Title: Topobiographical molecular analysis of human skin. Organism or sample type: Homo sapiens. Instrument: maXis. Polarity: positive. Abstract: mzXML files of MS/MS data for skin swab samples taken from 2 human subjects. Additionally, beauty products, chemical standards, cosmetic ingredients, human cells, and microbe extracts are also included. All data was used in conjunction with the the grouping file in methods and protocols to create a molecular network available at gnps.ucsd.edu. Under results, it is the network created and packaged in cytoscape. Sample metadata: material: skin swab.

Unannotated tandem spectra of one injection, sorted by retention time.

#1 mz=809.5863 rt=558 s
115.109=670
117.090=579
173.153=670
231.193=477
283.259=999
284.262=397
295.261=409
298.272=272
307.071=431
365.138=704
366.129=375
369.279=295
371.238=431
381.163=306
499.341=295
669.451=284
806.972=284
807.691=295

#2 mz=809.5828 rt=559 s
115.108=527
117.087=363
135.002=227
173.151=681
175.129=236
231.193=354
232.177=254
255.158=263
283.084=227
283.259=899
337.099=509
349.178=236
365.132=999
367.268=254
440.282=245
445.299=372
487.367=227
807.599=236

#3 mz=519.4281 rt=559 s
85.037=130
105.030=271
133.085=125
141.164=217
177.089=999
178.092=576
179.087=179
208.098=136
236.157=125
239.136=244
243.100=130
251.056=141
309.283=228
377.187=130
379.294=185
454.229=136
477.304=157
495.286=130

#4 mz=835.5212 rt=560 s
117.096=555
186.122=577
231.191=511
249.081=488
278.155=555
295.237=533
309.275=999
365.134=976
366.132=488
455.221=488
496.309=866
543.362=488
563.353=799
629.440=555
669.461=488
709.402=488
710.416=555
831.594=511

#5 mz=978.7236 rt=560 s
95.086=454
98.063=418
109.104=545
123.940=436
141.122=418
161.131=454
259.153=436
277.209=890
335.211=618
351.252=508
515.354=436
535.411=418
632.489=545
671.475=890
685.456=472
713.518=454
756.532=454
974.725=999

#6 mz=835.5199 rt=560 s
129.061=428
130.061=482
173.149=553
255.222=428
309.278=999
310.270=428
311.289=607
365.131=500
429.371=428
437.209=464
456.214=410
495.279=464
509.306=714
517.145=518
709.407=678
710.434=589
831.586=571
833.602=571

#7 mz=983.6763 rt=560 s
106.068=213
186.120=194
294.210=194
296.231=223
313.222=194
335.219=495
335.272=243
467.837=233
503.099=213
615.481=204
669.456=194
671.482=999
672.479=281
685.469=223
686.463=340
979.761=718
980.763=475
981.760=301

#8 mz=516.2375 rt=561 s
98.982=122
105.033=177
138.134=57
141.164=120
163.110=46
177.088=999
178.091=94
179.129=59
191.070=48
239.140=109
246.140=48
255.117=50
321.161=50
377.195=81
378.195=65
379.299=96
477.308=79
514.373=65

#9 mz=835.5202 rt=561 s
205.046=357
300.060=328
309.220=314
309.280=399
361.171=328
365.133=828
366.145=328
407.300=328
497.381=328
550.345=342
563.369=457
684.957=328
709.416=757
710.411=671
821.625=485
831.604=999
832.594=471
833.612=514

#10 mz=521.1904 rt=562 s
98.984=577
105.030=671
141.163=999
142.168=312
149.089=328
179.092=312
239.138=656
240.141=375
258.859=390
306.882=328
321.168=328
337.097=500
338.108=437
379.289=983
477.307=343
478.308=515
503.416=359
518.473=359

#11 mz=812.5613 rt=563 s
115.074=85
115.109=137
117.090=137
173.151=150
177.090=69
231.196=85
233.172=87
283.263=390
284.267=172
401.212=78
485.344=103
808.692=186
809.468=74
809.615=961
809.684=99
810.113=999
810.617=596
810.684=96

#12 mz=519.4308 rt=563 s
98.982=436
103.019=183
105.032=302
106.035=197
141.160=429
177.090=999
178.095=584
239.138=267
240.141=176
257.151=162
267.158=169
272.858=169
323.294=169
365.134=478
377.191=492
379.292=225
477.317=289
516.824=169

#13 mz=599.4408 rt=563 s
107.047=55
123.076=55
139.176=65
155.188=55
211.147=65
228.175=57
237.114=55
244.170=57
249.138=55
253.187=86
255.228=102
261.103=65
283.148=55
327.200=60
327.829=68
365.133=151
411.358=999
412.363=297

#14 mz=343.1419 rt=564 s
105.032=313
106.036=76
141.115=21
143.101=21
149.063=20
163.074=999
164.076=114
165.080=37
167.108=19
203.106=20
267.158=19
268.273=26
283.147=21
307.158=19
312.273=19
323.184=22
327.076=31
341.261=57

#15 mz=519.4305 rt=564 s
98.984=397
105.032=698
106.039=166
123.040=141
141.162=327
163.077=160
177.089=999
178.092=352
185.134=166
200.117=160
205.197=154
239.137=878
272.921=147
299.299=154
377.190=301
379.292=320
380.291=192
478.297=141

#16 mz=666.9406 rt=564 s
115.109=97
116.114=28
117.089=49
173.152=191
175.131=48
231.194=39
233.169=37
269.714=40
272.192=24
327.758=39
365.133=32
655.993=108
656.497=80
657.002=36
658.967=39
663.553=24
664.508=838
665.009=999

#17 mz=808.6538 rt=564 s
115.109=162
117.088=249
173.151=323
174.151=149
177.085=153
214.154=158
231.192=166
232.196=187
233.175=282
269.715=211
283.259=999
284.266=211
298.733=191
365.131=452
366.136=145
371.243=153
801.593=236
803.577=145

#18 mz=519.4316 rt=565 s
98.982=396
105.032=480
122.123=110
141.162=409
163.072=261
177.088=999
178.093=236
183.900=110
239.139=544
240.140=177
243.146=114
264.092=126
336.194=101
365.144=169
377.193=299
378.190=148
379.290=388
519.439=156

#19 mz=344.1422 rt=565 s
99.042=55
105.032=360
106.033=65
107.966=50
141.096=55
151.096=52
151.148=60
163.074=999
164.076=248
165.122=60
209.146=50
231.173=63
255.199=55
259.102=76
280.900=52
301.087=52
307.196=55
327.070=70

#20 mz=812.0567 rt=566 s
115.110=135
117.088=198
133.080=82
173.152=242
175.132=75
203.172=58
231.191=135
283.261=278
284.259=133
337.096=120
365.132=215
366.134=71
387.271=118
543.392=73
808.693=142
809.614=977
809.694=120
810.115=999

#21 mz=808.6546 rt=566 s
99.082=260
115.111=317
117.089=357
173.152=406
175.131=439
214.154=544
231.190=568
243.171=309
283.261=999
284.267=260
289.235=325
298.743=244
327.763=276
347.283=268
365.123=406
545.371=301
804.066=309
806.691=244

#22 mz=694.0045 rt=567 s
117.088=765
133.101=224
173.148=551
231.193=317
299.244=252
353.077=541
353.220=289
365.133=327
579.399=373
606.895=280
677.650=233
685.010=672
685.510=663
690.517=299
690.652=233
691.508=999
691.587=345
692.013=271

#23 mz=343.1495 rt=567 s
105.032=493
106.037=39
129.056=44
132.075=37
163.075=999
164.077=109
165.089=39
187.084=39
209.112=35
219.145=33
221.139=47
255.247=42
267.161=33
291.199=47
323.213=40
327.085=26
328.081=35
341.261=74

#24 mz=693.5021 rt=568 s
115.113=407
117.092=398
173.151=776
203.138=272
231.197=446
233.176=320
261.112=262
351.213=388
365.138=553
371.243=252
379.149=446
381.111=388
481.879=281
568.150=252
685.018=524
685.522=999
686.011=272
691.514=902

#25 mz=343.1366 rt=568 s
105.033=506
133.089=51
163.074=999
164.075=147
223.133=43
291.206=43
327.190=47
341.264=45

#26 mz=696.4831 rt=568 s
115.109=77
117.088=76
173.152=125
231.194=54
291.208=49
299.743=49
309.273=64
337.107=51
685.010=56
685.527=76
688.001=57
692.188=51
692.582=54
693.531=999
693.871=52
694.032=785
694.214=51
694.534=426

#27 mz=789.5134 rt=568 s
111.081=418
177.088=686
233.184=358
253.101=358
269.258=358
297.092=358
301.211=358
307.276=358
309.273=984
337.105=686
357.196=373
365.140=552
366.136=537
453.384=403
466.269=358
786.250=388
786.588=761
787.615=999

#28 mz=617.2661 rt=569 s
95.088=193
123.043=227
131.086=193
178.096=202
228.163=227
263.173=210
269.246=999
273.164=193
283.254=243
309.280=395
311.290=235
337.115=328
365.131=521
395.364=773
396.367=202
433.348=202
614.466=202
614.557=252

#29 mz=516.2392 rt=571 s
98.982=101
105.032=276
123.041=89
141.161=165
177.088=999
178.093=67
185.889=46
210.113=46
235.146=123
239.138=250
240.136=52
266.252=52
375.302=46
377.194=169
379.297=236
380.295=48
391.205=46
428.276=46

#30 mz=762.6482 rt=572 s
206.158=70
283.261=999
284.264=116
301.950=61
305.203=63
314.325=70
342.902=63
365.138=124
371.255=58
412.962=63
421.286=78
493.880=65
549.432=87
593.448=63
628.832=65
756.232=61
758.563=63
760.668=58

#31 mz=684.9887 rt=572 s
115.109=363
117.090=265
173.152=999
231.193=539
233.174=297
249.202=218
272.195=297
289.234=302
298.738=260
299.238=237
327.755=451
337.102=646
338.113=376
356.775=465
366.134=488
367.139=549
414.823=260
539.394=251

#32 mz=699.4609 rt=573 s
115.111=36
173.151=74
174.155=31
214.152=30
243.175=36
301.215=32
309.275=46
429.279=22
485.340=21
544.387=20
687.493=18
687.994=31
688.497=31
696.007=699
696.509=999
696.612=18
697.012=633
697.513=200

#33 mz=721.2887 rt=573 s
105.032=174
115.109=219
117.093=212
177.090=242
214.150=174
233.175=431
276.880=197
283.259=999
289.245=182
301.218=174
307.258=318
308.270=219
331.236=204
365.135=257
381.107=893
478.233=189
679.472=280
718.646=219

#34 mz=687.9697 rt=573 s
115.110=299
117.088=332
173.150=580
231.194=452
232.197=174
233.172=257
241.074=178
269.718=178
272.196=191
289.233=294
298.739=290
359.254=261
365.133=203
385.793=195
685.016=821
685.515=999
685.830=178
686.020=406

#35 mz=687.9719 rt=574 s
115.110=502
117.088=167
118.092=217
173.152=817
197.076=197
231.191=635
241.068=320
269.716=369
289.233=261
297.280=212
301.221=192
327.757=202
336.763=197
365.134=246
685.014=851
685.191=236
685.519=999
686.014=409

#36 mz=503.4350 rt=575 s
102.133=74
125.036=154
142.166=83
151.046=86
175.012=154
194.041=77
223.144=999
224.146=120
243.937=77
282.941=68
313.166=68
347.293=71
363.299=481
364.305=96
365.132=89
366.140=136
404.325=68
501.338=123

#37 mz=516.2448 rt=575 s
98.983=200
105.032=200
106.033=91
119.012=85
123.021=85
123.039=88
141.161=115
176.140=81
177.089=999
178.094=149
239.140=186
240.139=88
321.174=108
366.124=102
377.191=454
378.198=125
379.296=227
479.416=81

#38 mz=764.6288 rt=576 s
118.077=71
173.121=61
210.067=64
261.225=66
283.261=999
284.265=153
286.237=64
301.221=71
307.262=114
337.107=81
353.159=97
421.228=86
429.294=66
473.695=64
753.254=71
761.204=69
761.862=64
762.674=572

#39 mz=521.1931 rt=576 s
98.983=999
105.032=224
139.075=177
141.161=442
172.113=143
206.887=143
209.114=136
222.997=149
235.061=156
239.139=931
240.137=204
241.157=143
365.136=211
379.292=618
381.299=149
477.304=149
482.398=163
518.276=149

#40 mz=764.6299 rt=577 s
214.150=114
260.964=61
264.121=63
283.117=53
283.261=999
284.263=205
285.266=85
291.715=57
299.234=55
337.105=125
365.136=74
421.227=70
754.210=55
761.545=72
761.626=65
761.682=72
762.230=53
762.679=272

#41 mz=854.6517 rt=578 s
115.110=390
117.093=343
173.149=352
283.258=561
284.261=637
298.742=247
323.286=609
337.103=999
338.105=371
365.128=266
658.478=266
850.576=466
850.735=247
850.913=247
851.576=542
852.582=352
852.702=266
852.747=400

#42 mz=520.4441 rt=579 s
98.982=859
98.998=210
105.027=210
141.110=250
141.161=789
177.091=629
179.089=230
239.140=999
240.149=360
244.152=240
267.109=220
324.290=230
366.134=210
379.292=729
381.292=300
479.398=260
507.426=230
518.317=230

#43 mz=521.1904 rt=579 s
98.983=999
111.045=163
123.043=163
141.165=325
142.159=286
178.090=418
233.129=178
239.140=658
243.233=194
314.307=163
365.133=410
366.138=240
373.221=163
379.296=565
380.289=271
437.879=178
502.217=201
519.453=302

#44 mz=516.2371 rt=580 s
98.983=266
105.033=556
106.037=55
111.042=49
123.044=173
137.033=64
177.088=999
178.091=237
239.138=122
338.107=55
366.145=49
375.290=55
377.192=204
377.265=51
378.196=164
379.292=80
431.223=51
477.307=109

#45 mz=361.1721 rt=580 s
91.053=11
105.032=249
106.035=47
107.038=28
116.051=10
148.970=11
161.081=11
162.885=12
163.073=999
164.076=164
165.076=17
180.142=10
221.116=17
273.177=11
359.224=11

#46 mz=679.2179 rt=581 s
117.092=11
173.154=15
233.170=18
243.095=11
283.258=33
284.266=10
310.733=11
337.102=499
338.107=80
339.107=24
349.256=11
365.134=999
366.136=197
367.139=45
663.451=14
676.616=37
677.554=21
677.623=12

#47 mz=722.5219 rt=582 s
115.109=276
117.090=394
173.152=558
231.193=206
233.175=194
283.261=916
284.258=188
337.099=311
345.133=206
365.130=247
381.104=682
382.112=188
599.277=217
714.052=311
714.534=229
720.633=423
720.649=999
720.870=300

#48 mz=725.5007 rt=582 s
107.084=134
115.110=122
117.090=128
173.151=277
175.132=131
231.196=119
337.103=385
365.133=173
381.110=200
714.036=122
714.524=224
721.323=173
722.212=110
722.319=382
722.554=960
723.051=999
723.332=152
723.549=519

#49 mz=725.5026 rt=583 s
117.089=88
118.091=50
173.152=193
231.194=75
337.100=80
365.129=80
381.106=76
487.319=50
714.034=52
714.539=50
715.047=81
721.322=55
722.060=63
722.317=160
722.550=999
723.052=868
723.331=83
723.558=502

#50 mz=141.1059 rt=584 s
100.111=152
112.085=999
113.088=336
118.967=152

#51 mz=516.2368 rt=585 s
105.032=431
106.037=204
123.040=58
141.162=92
175.973=58
177.089=999
178.029=58
178.093=251
179.099=61
235.141=77
239.140=92
239.767=61
377.195=240
379.294=159
384.735=61
469.338=79
489.798=71
499.231=77

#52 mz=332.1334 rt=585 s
105.032=229
106.034=51
107.965=32
111.121=42
121.925=28
122.920=27
149.058=999
150.061=140
151.063=38
209.122=24
209.190=35
223.880=39
258.156=26
265.183=30
265.895=31
295.203=35

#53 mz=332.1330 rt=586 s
105.032=176
106.032=21
107.969=24
120.907=21
135.109=21
149.007=24
149.058=999
150.060=112
163.904=20
182.890=21
197.113=21
209.118=24
221.974=21
277.184=21
295.194=19
314.223=19
330.138=19

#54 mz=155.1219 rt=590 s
103.031=282
112.085=999
113.088=315
116.081=228
126.094=217
127.105=261

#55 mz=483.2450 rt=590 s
112.085=312
129.986=62
133.083=75
141.111=999
142.112=169
175.016=65
198.963=68
226.951=55
235.909=62
276.910=62
281.001=65
337.097=59
413.200=62
423.333=75
442.120=68
465.397=59
481.338=62

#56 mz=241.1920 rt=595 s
105.031=406
123.116=999
127.072=375
153.102=421
160.944=359
164.082=343
174.898=530
181.117=453
191.056=375
198.049=375
206.915=359
211.997=343
214.083=343
214.913=359
215.969=437
228.124=406
234.960=421
236.117=390

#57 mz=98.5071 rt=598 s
89.505=355
90.505=44
91.502=46
98.511=999

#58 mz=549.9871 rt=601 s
155.175=92
337.102=147
376.300=107
402.328=96
415.336=103
434.076=100
522.880=103
526.484=151
526.989=888
527.490=122
529.478=195
530.495=96
537.502=129
538.497=999
538.997=151
539.499=284
540.990=140
541.496=133

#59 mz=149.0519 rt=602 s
105.028=351
106.033=48
110.949=48
112.950=66
118.960=45
123.001=52
126.968=59
128.943=48
129.945=43
130.003=82
130.942=59
130.959=122
131.922=54
131.999=45
133.953=59
140.975=45
145.976=45
149.052=999
